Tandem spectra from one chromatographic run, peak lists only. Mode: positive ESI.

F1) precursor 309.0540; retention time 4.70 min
65.0361 3
121.0278 4
149.0229 58
185.1121 4
193.0486 100
194.0493 12
221.0403 4
223.8751 5
265.0710 70
266.0745 13

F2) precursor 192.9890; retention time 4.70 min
65.0420 2
72.9369 4
112.9933 1
113.9634 10
121.0278 13
139.0360 1
139.0469 1
149.0236 100
150.0262 8
168.1904 1
174.1546 1

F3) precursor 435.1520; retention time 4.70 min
168.0545 12
173.0084 20
173.1317 13
226.0783 13
238.9893 35
249.0482 55
251.0527 37
296.8906 14
311.1654 15
315.7845 13
334.8352 13
338.1862 12
352.2193 30
353.2232 75
354.2266 24
355.2427 52
374.2728 15
390.1085 36
391.0587 14
393.1405 15
393.2870 18
393.3059 63
394.2997 13
396.1786 12
396.2361 12
396.2678 100
397.2532 47
435.1537 26

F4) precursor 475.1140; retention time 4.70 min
155.0131 40
172.8555 42
196.9804 53
251.0578 80
258.9408 53
259.0753 41
291.8055 59
304.7570 100
304.8557 37
322.8962 47
323.9472 35
335.3061 40
349.3085 49
350.8318 79
350.8898 34
363.1724 68
371.1180 91
389.7377 36
389.8528 94
390.8722 32
394.1078 77
394.8294 49
395.8673 33
400.0684 63
415.1656 38
431.0535 51
433.1954 53
436.7148 40

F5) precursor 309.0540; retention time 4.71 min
149.0233 46
150.0233 4
185.1108 4
193.0483 100
194.0540 12
265.0694 74
266.0705 9

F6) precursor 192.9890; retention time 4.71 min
72.9328 1
72.9410 1
104.9689 1
113.9646 8
121.0283 11
122.0292 1
139.0360 1
149.0232 100
149.0710 1
150.0275 6

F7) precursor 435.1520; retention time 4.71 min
154.0174 10
184.0236 14
193.0529 10
212.0546 26
249.0514 31
250.0476 17
288.9329 11
301.1566 10
306.2077 10
321.3145 17
333.1769 11
334.0206 11
335.0186 22
338.9258 10
351.0010 16
351.1259 11
353.2188 35
353.2340 25
354.1303 10
355.2365 44
355.2517 29
377.0656 10
393.2466 11
393.2924 42
395.0663 17
396.1703 32
396.2708 100
397.2726 14

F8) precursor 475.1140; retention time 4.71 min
127.9901 53
196.9838 29
271.9452 31
277.8058 79
304.7910 100
305.0228 32
307.1108 85
310.3636 41
340.9405 58
349.7302 27
351.8295 41
363.1891 33
369.1373 47
373.1293 38
373.8184 50
374.8004 37
391.0028 74
393.8604 34
394.9695 41
395.1483 30
395.2625 34
395.8747 42
415.1595 25
415.1876 96
417.8457 62
431.2628 34
434.9709 34
475.1084 47

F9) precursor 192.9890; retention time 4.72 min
65.0355 2
72.9363 6
111.9690 3
113.9645 17
114.9588 1
121.0295 7
122.9688 1
123.0221 1
139.0372 1
149.0235 100
150.0263 6

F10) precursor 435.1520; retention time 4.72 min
241.0899 21
247.0432 27
249.0482 14
251.0494 17
265.2516 10
285.3251 16
295.1324 10
307.1680 20
311.1738 27
314.1817 13
317.8337 11
325.1934 21
325.2100 11
330.1970 11
332.8399 11
334.0138 18
349.0643 13
350.0130 17
352.2117 10
353.2276 57
355.2427 100
357.9079 10
392.9448 12
393.1660 11
393.2925 50
394.3053 15
395.0627 36
396.2681 92

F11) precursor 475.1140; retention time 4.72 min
137.9965 72
199.0872 52
207.9211 24
219.0681 31
251.2230 30
257.9802 23
259.0787 32
263.2436 25
266.9119 31
281.1262 25
307.1029 45
325.8923 40
351.1458 26
355.3260 31
357.3536 25
363.1537 29
363.1696 47
364.1701 34
369.0788 34
376.3863 62
394.8331 100
394.8813 26
395.8802 95
417.0582 30
417.9557 64
427.0862 27
434.1990 45
438.1795 27

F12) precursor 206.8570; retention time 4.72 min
67.9332 10
77.0415 12
84.9584 29
96.9612 37
105.0177 8
126.9537 21
127.9394 6
128.9438 11
128.9548 11
136.0499 6
138.9646 9
138.9725 13
145.9625 7
146.0535 9
155.9702 9
156.9744 15
163.0420 100
165.1081 12
166.9507 12
166.9611 23
166.9884 6
167.0026 6
168.9561 13
169.0277 31
169.0442 18
169.0728 19
178.0743 9
190.1003 6

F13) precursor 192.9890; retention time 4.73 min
58.0656 1
65.0382 1
72.9361 15
95.9748 6
111.9682 2
111.9894 1
112.9673 1
112.9750 2
113.9623 47
114.9653 1
120.9683 3
121.0297 12
135.0450 1
135.0866 2
136.9828 2
146.0976 1
149.0220 100
149.1776 1
150.0256 13
153.9990 1
154.9711 2
159.0090 2
174.1511 3

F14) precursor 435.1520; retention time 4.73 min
249.0413 16
287.3303 16
294.1880 19
308.1439 17
308.7645 17
311.9084 26
311.9738 17
315.7912 19
325.1900 17
338.8033 25
349.0567 41
352.2142 33
353.2232 75
354.2390 27
355.2274 26
355.2469 72
356.2444 22
373.2506 39
393.2931 55
394.2962 22
395.0727 17
395.2200 26
395.3033 27
396.0220 17
396.1774 27
396.2729 100
397.2742 26
416.1438 18

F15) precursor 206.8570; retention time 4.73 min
75.0269 11
96.9621 25
107.0480 17
108.9641 20
114.9704 48
118.9572 12
121.9706 13
122.9670 27
124.9654 28
126.9604 25
128.9498 13
135.0362 12
135.0461 25
138.9620 24
148.0889 11
148.9647 14
162.0947 10
163.0374 100
163.0519 16
164.0422 15
164.9926 11
165.1049 11
166.9577 68
166.9773 11
167.9330 65
169.0469 12
172.0706 10
192.0929 14

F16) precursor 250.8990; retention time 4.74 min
88.9656 19
118.0690 18
131.9022 17
134.0721 44
134.1609 23
147.9160 22
154.9863 27
155.9873 25
162.9932 15
166.9859 19
168.9143 42
172.9780 100
173.9288 98
174.0904 15
175.1155 31
176.9531 24
178.9202 15
180.0742 33
186.9214 15
192.9766 22
193.9787 65
206.0343 20
211.0507 23
214.0148 16
221.0777 24
232.9899 49
233.9960 19
240.0283 28

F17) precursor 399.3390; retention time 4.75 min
89.0621 60
97.0657 59
109.0655 55
155.0699 59
159.1195 73
175.1567 100
185.1338 48
228.7944 63
253.0817 48
263.8361 56
273.7962 74
274.7993 51
282.3465 51
284.2695 52
285.0653 64
287.8408 88
299.0235 94
300.8573 90
300.9658 52
302.3067 77
309.0992 100
316.9073 52
319.7812 64
319.8140 60
324.9505 48
326.1305 82
359.2407 56
396.8226 53

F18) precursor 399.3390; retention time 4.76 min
79.0537 20
97.9776 19
110.1030 20
124.1180 20
177.1262 30
185.8651 22
193.0517 22
203.1851 19
211.7909 23
214.8683 25
233.8455 31
267.1008 17
276.0558 100
283.1519 26
290.2477 20
302.2928 19
302.3401 25
309.1008 18
311.2816 22
312.8789 35
314.8659 20
319.1950 38
323.0293 46
340.2445 44
359.1003 20
359.1760 17
381.3584 42
382.3408 31

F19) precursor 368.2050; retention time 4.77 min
192.9423 18
193.0466 21
213.8336 24
225.0874 19
227.8737 23
229.1079 17
230.8681 17
235.0035 17
244.7919 100
245.7926 18
254.9283 38
255.8467 22
259.8375 19
264.9490 24
271.8881 20
278.9132 38
280.1421 19
287.8534 27
308.9190 28
309.8730 25
326.2100 19
327.0779 73
328.2074 18
329.0689 57
329.8038 42
351.1621 23
355.2993 29
359.1205 27

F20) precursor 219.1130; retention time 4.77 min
55.9353 11
77.0351 7
94.9654 11
96.9613 100
96.9743 15
111.9753 5
119.0844 6
128.9448 6
128.9565 5
135.9266 11
136.0311 5
137.9197 9
137.9870 51
139.9256 6
139.9640 10
140.9588 7
141.0108 10
142.1611 6
150.9881 5
170.1105 6
177.0656 5
178.0115 17
178.0248 6
179.9981 5
188.1181 5
201.0394 6
203.1428 34
215.8753 7

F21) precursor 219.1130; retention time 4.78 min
91.0520 6
94.8938 6
95.9746 33
96.9606 100
97.9591 6
111.9684 6
112.0368 11
114.9747 17
121.0990 7
128.9483 6
135.9240 33
137.9880 71
138.9672 5
138.9957 7
139.9241 13
139.9648 15
143.0752 7
160.0020 20
162.0073 7
163.0392 6
178.0094 8
178.0241 10
179.0108 6
179.0613 6
201.0440 24
203.1107 7
203.1441 23
219.1142 14

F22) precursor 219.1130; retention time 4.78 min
92.0478 5
95.9738 21
96.9614 100
97.9572 5
97.9659 5
98.9402 7
100.9543 6
119.0879 8
120.1154 6
128.9469 7
128.9552 7
135.9278 13
137.1059 5
137.9241 10
137.9875 65
138.9643 7
138.9973 4
139.9259 8
139.9596 10
141.0128 6
160.0010 6
178.0131 14
179.0236 8
179.9846 5
201.0479 12
203.1440 16
203.9658 8
205.1411 5

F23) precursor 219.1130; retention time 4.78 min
94.8963 6
94.9669 6
95.0506 4
95.9717 12
96.9608 100
97.0477 6
114.9714 5
119.0558 4
121.0954 5
135.9231 7
135.9335 7
136.9847 4
137.9884 42
138.9644 4
138.9860 6
139.9240 8
139.9611 5
141.0148 10
159.9982 7
173.0176 4
177.1763 6
178.0130 13
179.9860 4
181.0513 5
196.0262 4
201.0432 6
203.1366 8
205.0834 4

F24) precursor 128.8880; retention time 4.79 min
58.9821 63
73.9312 100
88.0920 63
127.0531 40

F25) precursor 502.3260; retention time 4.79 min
103.0412 9
115.0614 6
117.0932 7
199.0553 11
270.0103 9
329.2377 8
334.3074 9
337.3902 7
373.0443 6
377.8078 7
379.0838 19
381.1158 6
382.0225 7
401.9813 6
416.1484 7
417.0436 6
421.7869 6
424.0937 17
427.7773 7
436.8994 7
443.2024 8
443.2533 7
445.2578 8
448.1238 10
462.2794 8
462.7215 10
498.2916 8
502.3268 100

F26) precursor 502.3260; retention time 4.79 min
155.0662 4
163.0190 7
211.0897 7
282.1083 4
282.9105 6
285.9792 5
290.0451 4
300.0019 4
309.0927 4
315.8200 4
334.3202 8
334.7816 4
340.8603 5
360.9396 4
373.8624 5
378.7996 5
387.9779 6
400.9301 5
402.7119 4
417.0440 4
420.1440 7
421.7586 5
421.8002 13
424.1485 10
426.6678 4
443.2586 5
463.2098 5
502.3279 100

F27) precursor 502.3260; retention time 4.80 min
89.0631 19
163.0180 7
189.0894 6
191.0985 5
227.8501 5
282.1046 7
288.0273 5
313.2578 7
316.8036 5
320.7954 5
331.8112 5
335.8651 5
342.7661 8
348.9949 7
349.7067 5
371.1352 8
373.0530 11
378.7599 6
381.1217 7
381.2873 9
402.8899 5
419.8075 6
420.1480 6
422.1387 9
443.2537 8
462.1474 5
471.6769 7
502.3268 100

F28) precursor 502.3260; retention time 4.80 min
83.0841 4
87.0997 4
245.0286 8
259.0770 3
318.3615 4
333.8288 8
345.7998 3
346.1177 4
364.3482 8
370.9100 9
381.0207 3
381.1133 4
383.1277 6
384.9455 5
394.9768 8
401.7635 4
402.1721 5
407.9655 3
418.8286 4
421.1303 4
421.7929 3
422.1263 3
426.7568 5
442.1620 5
443.2614 8
460.0911 3
463.9400 3
502.3328 100

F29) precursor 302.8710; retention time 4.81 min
88.0222 100
89.0268 3
90.0182 3
172.8670 3
174.8819 2
182.9290 2
183.9288 21
185.9317 10
186.9415 2
188.9072 2
199.9378 2
201.8850 2
203.1161 3
204.9551 4
212.9265 2
217.8576 2
217.9777 2
220.9841 2
222.9326 2
226.9719 8
228.9688 7
245.0591 2
247.1339 3
256.2590 2
259.8718 3
262.0220 3
264.9984 3
283.0864 3

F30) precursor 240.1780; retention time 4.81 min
112.9604 51
116.9770 41
140.9861 32
145.1082 32
146.9915 48
147.0640 32
156.0362 28
158.0589 31
159.0272 41
160.9056 33
160.9533 32
163.0368 48
168.0206 36
170.9213 37
174.0473 41
181.9246 37
183.9298 50
197.9199 36
197.9313 52
198.9177 44
199.0135 51
199.9217 99
199.9317 57
199.9467 32
199.9793 26
200.2063 97
201.9422 100
228.1557 60

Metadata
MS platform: Xevo TQ MS
Run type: blank
Study: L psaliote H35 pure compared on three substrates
